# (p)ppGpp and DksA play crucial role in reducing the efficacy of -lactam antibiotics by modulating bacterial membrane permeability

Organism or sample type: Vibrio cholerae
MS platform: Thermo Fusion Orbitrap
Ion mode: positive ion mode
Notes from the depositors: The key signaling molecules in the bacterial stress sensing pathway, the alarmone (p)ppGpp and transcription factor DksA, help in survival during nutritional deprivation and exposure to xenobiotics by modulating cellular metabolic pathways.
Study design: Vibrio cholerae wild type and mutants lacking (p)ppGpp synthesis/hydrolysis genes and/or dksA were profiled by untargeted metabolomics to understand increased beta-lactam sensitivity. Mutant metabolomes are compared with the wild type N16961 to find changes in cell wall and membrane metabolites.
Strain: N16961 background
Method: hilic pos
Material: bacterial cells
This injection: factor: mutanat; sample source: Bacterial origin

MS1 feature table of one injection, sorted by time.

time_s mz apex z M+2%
383 649.9819 1.6e4 - -
383 533.2567 1.5e4 - -
383 259.0214 1.5e4 - -
383 297.2173 1.4e4 - -
383 377.2076 1.2e4 - -
383 635.1412 1.1e4 - -
383 589.0335 1.0e4 - -
383 568.1377 8.8e3 - -
383 113.0710 7.9e3 - -
383 115.0869 7.8e3 - -
383 241.0108 7.7e3 - -
383 389.2395 7.6e3 - -
383 247.0479 5.0e3 - -
385 434.9258 5.9e4 - -
385 291.9749 5.8e4 - -
385 110.0714 3.8e4 - -
385 260.0530 2.9e4 - -
385 589.1056 2.4e4 - -
385 389.9519 2.3e4 - -
385 487.9287 2.0e4 - -
385 471.9549 1.6e4 - -
385 375.2349 1.4e4 - -
385 274.1875 1.2e4 - -
385 585.9059 1.0e4 - -
385 427.9080 1.0e4 - -
385 623.8616 1.0e4 - -
385 607.8879 9.5e3 - -
385 200.0318 9.1e3 - -
385 276.0479 8.4e3 - -
385 509.9111 8.2e3 - -
385 610.1844 7.9e3 - -
385 171.1128 7.2e3 - -
385 516.9288 5.7e3 - -
387 291.1299 6.6e4 - -
387 418.9518 3.5e4 - -
387 484.2016 2.6e4 - -
387 375.2239 2.0e4 - -
387 291.0476 1.7e4 - -
387 246.1086 1.5e4 - -
387 554.8847 1.5e4 - -
387 417.1982 1.4e4 - -
387 668.8356 1.1e4 - -
387 214.0589 1.1e4 - -
387 532.9029 9.6e3 - -
387 155.1292 7.9e3 - -
387 79.0214 6.9e3 - -
387 252.1805 5.3e3 - -
387 222.0013 4.5e3 - -
388 230.1864 2.9e4 - -
388 441.1110 2.4e4 - -
388 525.2601 2.3e4 - -
388 472.8816 2.3e4 - -
388 570.8586 2.1e4 - -
388 413.1645 2.1e4 - -
388 456.9077 2.0e4 - -
388 506.7828 1.9e4 - -
388 490.8087 1.4e4 - -
388 272.8729 1.4e4 - -
388 565.0713 1.3e4 - -
388 361.2447 1.3e4 - -
388 592.8407 1.1e4 - -
388 636.1083 1.1e4 - -
388 652.8618 9.9e3 - -
388 139.1231 9.7e3 - -
388 608.8146 8.6e3 - -
388 778.6479 8.1e3 - -
388 626.7415 6.0e3 - -
388 290.9644 4.9e3 - -
388 251.2047 4.8e3 - -
388 402.9780 4.5e3 - -
390 111.0554 4.5e4 - -
390 544.7387 3.4e4 - -
390 465.0512 2.4e4 - -
390 408.8057 2.1e4 - -
390 358.9800 1.9e4 - -
390 256.8989 1.5e4 - -
390 246.0795 1.5e4 - -
390 664.6977 1.1e4 - -
390 582.6947 1.1e4 - -
390 550.7467 9.5e3 - -
390 320.2877 8.7e3 - -
390 690.8176 8.0e3 - -
390 347.2290 7.4e3 - -
390 762.6739 7.3e3 - -
390 429.0912 7.1e3 - -
390 479.0667 6.7e3 - -
390 151.0965 6.5e3 - -
390 218.9842 5.5e3 - -
390 440.9338 5.2e3 - -
392 217.1678 4.4e4 - -
392 528.7647 2.9e4 - -
392 244.2020 2.7e4 - -
392 358.1012 2.5e4 - -
392 312.8269 2.2e4 - -
392 254.1265 2.2e4 - -
392 278.8809 2.1e4 - -
392 264.0901 2.0e4 - -
392 566.7206 1.8e4 - -
392 290.1712 1.6e4 - -
392 392.8317 1.4e4 - -
